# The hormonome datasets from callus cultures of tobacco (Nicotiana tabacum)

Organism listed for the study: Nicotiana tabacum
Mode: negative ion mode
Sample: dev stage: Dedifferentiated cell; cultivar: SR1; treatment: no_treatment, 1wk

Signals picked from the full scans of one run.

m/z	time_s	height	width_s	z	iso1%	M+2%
289.075	402	9.9e3	9	-	-	-
291.063	403	3.2e3	8	-	-	-
291.125	403	1.1e3	3	-	-	-
289.093	403	4.1e4	7	-	-	-
291.099	406	3.3e4	4	-	-	-
291.181	406	2.3e4	3	-	-	-
289.130	406	3.8e5	9	-	-	-
291.127	411	1.7e3	4	-	-	-
291.160	411	1.5e3	4	-	-	-
289.112	413	2.4e3	4	-	-	-
288.974	413	1.3e3	2	-	-	-
291.096	414	7.3e5	4	-	-	-
291.067	414	1.1e5	5	-	-	-
289.002	414	9.8e3	5	-	-	-
289.156	414	2.7e3	3	-	-	-
289.083	414	1.0e4	6	-	-	-
289.075	415	1.2e4	4	-	-	-
291.108	416	3.3e4	5	-	-	-
289.104	417	3.8e3	6	-	-	-
291.182	421	4.9e4	5	-	-	-
289.158	423	2.0e3	2	-	-	-
289.075	425	2.2e4	5	-	-	-
291.135	427	1.5e5	7	-	-	-
289.120	427	6.0e3	10	-	-	-
289.093	428	4.5e4	6	-	-	-
291.145	428	9.2e4	5	-	-	-
291.099	429	3.3e4	5	-	-	-
289.050	430	3.1e3	9	-	-	-
291.091	430	9.7e4	6	-	-	-
289.034	433	2.2e3	6	-	-	-
291.010	434	2.6e3	5	-	-	-
291.066	434	5.8e3	9	-	-	-
291.160	434	1.9e3	23	-	-	-
289.012	434	1.1e4	9	-	-	-
289.130	436	2.5e5	6	-	-	-
291.099	439	3.2e4	5	-	-	-
289.102	439	3.6e3	5	-	-	-
291.067	441	4.8e3	2	-	-	-
289.083	442	1.7e4	5	-	-	-
289.072	442	6.6e4	4	-	-	-
291.127	442	3.2e3	6	-	-	-
289.120	443	1.3e5	3	-	-	-
289.093	444	1.1e5	5	-	-	-
291.073	446	2.5e3	6	-	-	-
289.036	446	1.8e3	5	-	-	-
291.051	448	5.3e3	8	-	-	-
289.166	449	4.0e5	4	-	-	-
291.171	449	7.2e3	3	-	-	-
290.988	449	1.6e3	3	-	-	-
289.130	449	2.4e5	4	-	-	-
291.063	449	2.9e3	5	-	-	-
137.061	451	4.4e3	5	-	-	-
136.991	451	2.1e3	8	-	-	-
141.017	452	4.4e4	34	-	-	-
141.056	453	2.2e4	9	-	-	-
137.024	453	1.6e5	4	-	-	-
140.986	454	4.1e4	4	-	-	-
141.050	454	5.8e3	2	-	-	-
141.092	454	1.4e4	7	-	-	-
141.050	460	9.0e3	6	-	-	-
140.986	460	3.7e4	4	-	-	-
137.020	460	2.3e4	5	-	-	-
137.036	463	2.9e3	8	-	-	-
137.044	464	1.8e3	5	-	-	-
137.097	469	9.5e2	5	-	-	-
137.020	469	1.9e3	3	-	-	-
137.035	470	2.6e3	4	-	-	-
137.029	470	1.6e3	5	-	-	-
140.986	471	3.7e4	3	-	-	-
137.030	472	1.9e3	5	-	-	-
141.092	473	1.3e4	9	-	-	-
137.020	474	2.3e3	3	-	-	-
137.061	475	1.8e4	6	-	-	-
137.035	476	2.9e3	3	-	-	-
137.035	477	2.6e3	8	-	-	-
137.044	477	1.0e3	3	-	-	-
141.043	478	8.3e2	2	-	-	-
136.974	478	2.0e3	5	-	-	-
141.050	482	8.9e5	6	-	-	-
137.032	485	2.4e3	3	-	-	-
137.034	485	2.4e3	2	-	-	-
137.019	485	8.3e3	4	-	-	-
137.017	485	3.6e3	3	-	-	-
137.024	487	1.4e6	7	-	-	-
140.986	487	2.5e4	4	-	-	-
137.043	489	2.8e3	7	-	-	-
137.007	490	2.8e3	2	-	-	-
137.035	490	2.6e3	3	-	-	-
136.991	491	1.5e3	4	-	-	-
136.999	492	1.6e3	33	-	-	-
137.007	492	7.3e2	2	-	-	-
137.035	493	3.2e3	4	-	-	-
140.986	494	4.4e4	6	-	-	-
137.061	495	4.4e3	5	-	-	-
137.097	495	1.7e3	4	-	-	-
136.991	496	1.9e3	5	-	-	-
137.036	497	2.8e3	4	-	-	-
137.097	497	3.2e3	4	-	-	-
137.061	497	2.7e3	2	-	-	-
141.092	498	1.2e4	18	-	-	-
137.044	500	1.0e3	2	-	-	-
140.986	502	3.2e4	2	-	-	-
141.056	503	5.3e4	4	-	-	-
137.019	504	1.2e3	8	-	-	-
140.986	505	4.0e4	4	-	-	-
137.036	506	2.9e3	15	-	-	-
137.052	509	2.2e3	6	-	-	-
137.050	510	2.8e3	6	-	-	-
137.004	510	1.9e3	21	-	-	-
141.056	511	1.2e4	5	-	-	-
136.991	513	1.9e3	11	-	-	-
141.056	516	8.9e3	3	-	-	-
141.019	517	1.4e4	6	-	-	-
141.092	518	1.9e4	5	-	-	-
137.044	518	1.1e3	9	-	-	-
137.029	518	8.0e2	3	-	-	-
140.986	519	4.7e4	12	-	-	-
137.036	519	2.6e3	4	-	-	-
137.061	521	2.1e3	4	-	-	-
347.162	523	3.7e4	3	-	-	-
349.025	524	8.4e4	4	-	-	-
347.090	524	8.7e3	7	-	-	-
347.118	526	2.6e4	6	-	-	-
348.999	526	2.8e3	4	-	-	-
347.148	528	1.1e4	5	-	-	-
346.995	529	9.2e4	47	-	-	-
349.187	529	7.9e5	4	-	-	-
347.125	530	1.2e4	7	-	-	-
349.057	532	1.7e4	7	-	-	-
349.070	532	3.3e3	10	-	-	-
347.102	532	1.6e5	4	-	-	-
349.151	533	7.7e5	5	-	-	-
347.172	534	7.5e5	8	-	-	-
347.149	536	4.5e3	2	-	-	-
349.070	537	2.6e3	3	-	-	-
347.079	538	1.7e4	7	-	-	-
347.125	539	6.1e4	4	-	-	-
349.050	539	1.6e4	4	-	-	-
349.105	540	9.2e3	10	-	-	-
347.102	541	1.5e5	4	-	-	-
349.186	542	5.3e5	5	-	-	-
349.163	544	3.1e6	5	-	-	-
347.115	544	3.2e4	12	-	-	-
347.102	547	6.1e4	5	-	-	-
347.135	548	5.4e4	8	-	-	-
347.054	552	2.3e3	12	-	-	-
349.094	553	1.8e6	4	-	-	-
349.187	553	6.8e5	5	-	-	-
347.007	557	1.8e3	3	-	-	-
347.172	559	3.7e5	7	-	-	-
349.178	559	1.2e4	9	-	-	-
349.070	564	2.4e3	8	-	-	-
347.126	565	2.4e6	4	-	-	-
349.131	565	7.5e4	5	-	-	-
347.135	565	3.0e5	5	-	-	-
349.141	566	1.4e4	5	-	-	-
349.105	568	4.2e3	3	-	-	-
349.058	569	4.2e3	3	-	-	-
179.108	572	2.7e3	10	-	-	-
179.087	572	1.1e3	2	-	-	-
174.041	573	2.1e3	30	-	-	-
179.082	573	8.8e2	3	-	-	-
178.958	575	9.5e2	4	-	-	-
179.088	580	1.5e4	5	-	-	-
179.119	583	4.1e3	5	-	-	-
179.046	585	2.1e3	22	-	-	-
174.049	586	1.5e3	11	-	-	-
174.056	589	7.6e3	14	-	-	-
174.085	591	9.3e4	5	-	-	-
179.054	592	1.8e4	4	-	-	-
174.122	593	5.2e3	4	-	-	-
179.014	597	4.4e4	14	-	-	-
178.978	598	4.2e4	26	-	-	-
174.097	598	8.4e2	2	-	-	-
174.056	599	6.1e3	6	-	-	-
179.108	601	1.6e3	8	-	-	-
179.056	603	7.3e3	63	-	-	-
179.035	605	2.1e5	8	-	-	-
174.122	606	6.7e2	3	-	-	-
179.048	607	4.2e4	6	-	-	-
174.085	608	2.0e4	6	-	-	-
179.083	611	1.3e3	6	-	-	-
179.046	612	9.1e3	3	-	-	-
179.002	614	6.2e3	5	-	-	-
179.010	616	1.0e4	53	-	-	-
179.119	617	4.7e3	4	-	-	-
174.097	620	2.5e3	8	-	-	-
173.987	623	2.7e3	5	-	-	-
174.122	624	6.4e3	6	-	-	-
179.002	625	1.4e3	4	-	-	-
174.049	625	2.1e3	11	-	-	-
179.072	627	4.7e4	8	-	-	-
179.060	629	3.0e3	5	-	-	-
178.994	630	4.4e3	119	-	-	-
174.028	636	1.5e3	6	-	-	-
179.088	637	4.8e5	6	-	-	-
174.085	639	4.8e4	6	-	-	-
174.110	641	1.3e3	6	-	-	-
174.122	643	2.0e3	7	-	-	-
174.056	645	1.0e4	8	-	-	-
179.108	648	1.9e3	11	-	-	-
174.122	649	6.1e2	2	-	-	-
174.085	655	4.6e3	8	-	-	-
174.110	660	1.6e3	5	-	-	-
179.063	664	3.6e3	9	-	-	-
174.056	665	1.0e4	20	-	-	-
174.020	666	3.0e3	21	-	-	-
179.060	667	3.3e3	6	-	-	-
174.085	667	1.7e4	8	-	-	-
179.014	670	1.8e4	24	-	-	-
179.046	670	2.3e3	10	-	-	-
174.077	670	2.2e3	7	-	-	-
178.978	672	2.6e4	24	-	-	-
179.071	674	4.6e5	6	-	-	-
174.122	679	1.8e4	11	-	-	-
179.026	681	4.6e3	3	-	-	-
178.999	681	4.1e3	119	-	-	-
174.049	684	1.7e3	27	-	-	-
179.035	684	1.4e6	6	-	-	-
179.044	685	7.1e3	5	-	-	-
179.108	687	2.6e3	4	-	-	-
269.077	692	9.7e4	3	-	-	-
269.103	694	5.1e4	14	-	-	-
263.069	694	2.2e3	6	-	-	-
263.112	694	3.9e3	5	-	-	-
263.104	695	2.9e3	15	-	-	-
269.140	697	8.6e4	16	-	-	-
263.056	698	2.9e4	7	-	-	-
269.249	698	2.1e3	11	-	-	-
269.005	699	1.3e3	4	-	-	-
263.092	703	2.4e4	13	-	-	-
263.129	703	6.4e3	6	-	-	-
263.035	704	3.7e3	14	-	-	-
269.049	704	2.1e3	6	-	-	-
263.069	705	2.7e3	6	-	-	-
269.249	707	1.1e3	3	-	-	-
263.140	708	3.5e3	5	-	-	-
269.077	709	4.0e3	4	-	-	-
263.150	710	2.0e4	6	-	-	-
269.059	710	1.6e3	8	-	-	-
269.044	716	1.8e3	4	-	-	-
269.249	716	1.3e3	4	-	-	-
269.124	718	1.1e3	3	-	-	-
263.113	718	3.5e3	9	-	-	-
269.077	722	9.0e4	5	-	-	-
263.150	724	2.2e4	5	-	-	-
269.167	724	7.0e3	5	-	-	-
269.115	727	3.6e3	5	-	-	-
269.094	728	3.9e3	4	-	-	-
263.129	729	5.6e4	5	-	-	-
269.067	729	2.5e3	37	-	-	-
269.103	732	2.4e5	6	-	-	-
269.176	737	2.1e4	5	-	-	-
263.150	740	1.6e6	4	-	-	-
269.006	741	1.2e3	3	-	-	-
269.139	742	1.9e5	7	-	-	-
263.113	743	2.6e3	2	-	-	-
269.093	744	1.1e4	4	-	-	-
263.069	744	1.3e3	2	-	-	-
269.249	744	1.7e3	10	-	-	-
262.976	745	2.6e3	16	-	-	-
269.046	746	4.6e3	5	-	-	-
269.006	747	1.1e3	2	-	-	-
263.104	749	5.2e3	6	-	-	-
263.139	749	2.8e3	5	-	-	-
269.150	750	2.8e3	3	-	-	-
263.069	750	1.7e3	6	-	-	-
262.993	750	1.2e3	2	-	-	-
269.059	753	1.7e3	7	-	-	-
269.113	753	1.3e3	4	-	-	-
263.035	753	2.1e3	3	-	-	-
269.115	755	1.7e3	3	-	-	-
263.092	757	7.4e4	5	-	-	-
269.249	757	1.6e3	4	-	-	-
263.077	759	4.7e4	6	-	-	-
269.005	761	1.0e3	5	-	-	-
269.058	762	1.9e3	7	-	-	-
263.069	762	2.8e3	4	-	-	-
269.151	762	4.1e3	3	-	-	-
269.212	763	6.0e3	179	-	-	-
269.103	765	5.4e4	6	-	-	-
263.035	769	1.8e3	6	-	-	-
262.976	770	1.5e3	12	-	-	-
269.068	772	2.0e3	6	-	-	-
263.129	773	4.7e4	5	-	-	-
269.176	774	1.4e4	6	-	-	-
263.077	777	5.6e4	5	-	-	-
269.130	778	3.5e4	5	-	-	-
269.103	779	5.5e4	6	-	-	-
263.165	779	8.9e3	4	-	-	-
269.046	779	6.9e3	4	-	-	-
269.077	780	1.4e3	3	-	-	-
262.976	781	1.7e3	5	-	-	-
269.005	781	1.1e3	3	-	-	-
263.035	782	1.6e3	7	-	-	-
269.166	785	1.3e6	5	-	-	-
263.069	786	2.0e3	9	-	-	-
263.129	787	1.4e6	5	-	-	-
269.175	788	1.3e4	6	-	-	-
269.025	788	3.6e3	7	-	-	-
269.067	789	1.9e3	6	-	-	-
269.119	789	2.5e3	5	-	-	-
263.165	790	1.2e3	2	-	-	-
269.046	790	5.6e3	5	-	-	-
263.150	791	3.5e3	6	-	-	-
262.993	791	1.3e3	3	-	-	-
263.077	792	2.5e4	7	-	-	-
263.105	792	4.4e3	7	-	-	-
263.165	794	2.3e3	4	-	-	-
269.082	794	1.0e3	3	-	-	-
263.069	797	1.3e3	3	-	-	-
268.999	799	5.3e4	6	-	-	-
269.103	799	3.6e4	7	-	-	-
269.067	801	1.9e3	15	-	-	-
263.035	803	1.6e3	6	-	-	-
269.159	805	4.0e3	6	-	-	-
269.176	805	1.5e4	7	-	-	-
262.976	806	1.2e3	2	-	-	-
262.993	810	1.4e3	6	-	-	-
263.069	811	1.6e3	10	-	-	-
263.140	812	1.5e3	2	-	-	-
268.999	812	2.6e4	6	-	-	-
263.056	816	4.1e3	18	-	-	-
269.082	817	3.2e3	10	-	-	-
269.006	817	1.4e3	5	-	-	-
262.993	817	1.7e3	2	-	-	-
263.035	817	1.5e3	7	-	-	-
269.067	819	1.3e3	7	-	-	-
263.070	821	1.4e3	5	-	-	-
269.114	821	1.4e3	10	-	-	-
263.105	822	3.8e3	14	-	-	-
263.077	824	1.5e5	5	-	-	-
269.249	825	1.5e3	4	-	-	-
268.998	828	2.4e3	6	-	-	-
262.976	828	1.0e3	2	-	-	-
269.067	831	1.9e3	5	-	-	-
263.140	832	1.3e3	3	-	-	-
269.082	832	9.5e3	4	-	-	-
263.041	833	2.3e3	4	-	-	-
269.249	834	1.3e3	3	-	-	-
269.025	835	1.3e3	2	-	-	-
263.092	837	2.6e4	14	-	-	-
269.140	839	6.1e5	5	-	-	-
263.150	840	3.1e4	5	-	-	-
269.115	840	1.1e3	5	-	-	-
263.070	842	1.3e3	3	-	-	-
269.067	842	1.8e3	12	-	-	-
263.105	842	3.2e3	8	-	-	-
262.993	843	1.2e3	6	-	-	-
263.069	844	1.3e3	5	-	-	-
269.088	845	1.1e4	100	-	-	-
268.999	845	1.1e4	6	-	-	-
262.993	854	1.7e3	5	-	-	-
263.041	856	2.5e3	14	-	-	-
269.176	856	8.4e4	6	-	-	-
263.104	857	2.0e3	12	-	-	-
269.130	858	1.2e3	3	-	-	-
262.935	859	1.1e3	5	-	-	-
263.035	861	1.3e3	3	-	-	-
269.017	862	2.2e3	3	-	-	-
269.082	862	1.8e3	7	-	-	-
269.059	862	8.1e2	2	-	-	-
263.140	864	1.2e3	4	-	-	-
269.067	865	1.4e3	3	-	-	-
263.006	866	2.2e4	5	-	-	-
269.249	867	1.5e3	4	-	-	-
269.005	867	1.1e3	3	-	-	-
263.105	868	2.5e3	4	-	-	-
268.999	868	2.4e3	7	-	-	-
209.061	872	1.5e3	4	-	-	-
214.072	873	1.3e3	3	-	-	-
209.013	877	1.4e3	5	-	-	-
214.117	877	5.1e4	5	-	-	-
209.056	879	1.2e3	16	-	-	-
214.145	881	5.8e4	7	-	-	-
209.082	883	3.5e4	10	-	-	-
214.003	885	1.4e3	3	-	-	-
214.153	886	1.4e3	4	-	-	-
214.109	888	3.1e3	8	-	-	-
214.003	890	1.7e3	6	-	-	-
209.014	891	1.2e3	2	-	-	-
214.150	891	3.2e3	5	-	-	-
214.036	891	1.0e3	4	-	-	-
209.101	895	3.4e3	6	-	-	-
209.067	896	1.1e4	143	-	-	-
209.057	897	1.0e3	4	-	-	-
209.061	898	1.2e3	2	-	-	-
209.155	898	1.1e3	4	-	-	-
214.003	899	1.6e3	6	-	-	-
214.044	900	1.0e3	3	-	-	-
209.155	901	1.0e3	2	-	-	-
214.039	903	1.7e3	3	-	-	-
209.013	903	1.5e3	5	-	-	-
214.063	904	1.7e3	10	-	-	-
209.082	906	3.5e4	10	-	-	-
214.117	910	1.7e4	6	-	-	-
214.149	912	1.7e6	6	-	-	-
209.119	915	2.7e4	7	-	-	-
214.063	917	1.4e3	6	-	-	-
209.057	919	1.2e3	4	-	-	-
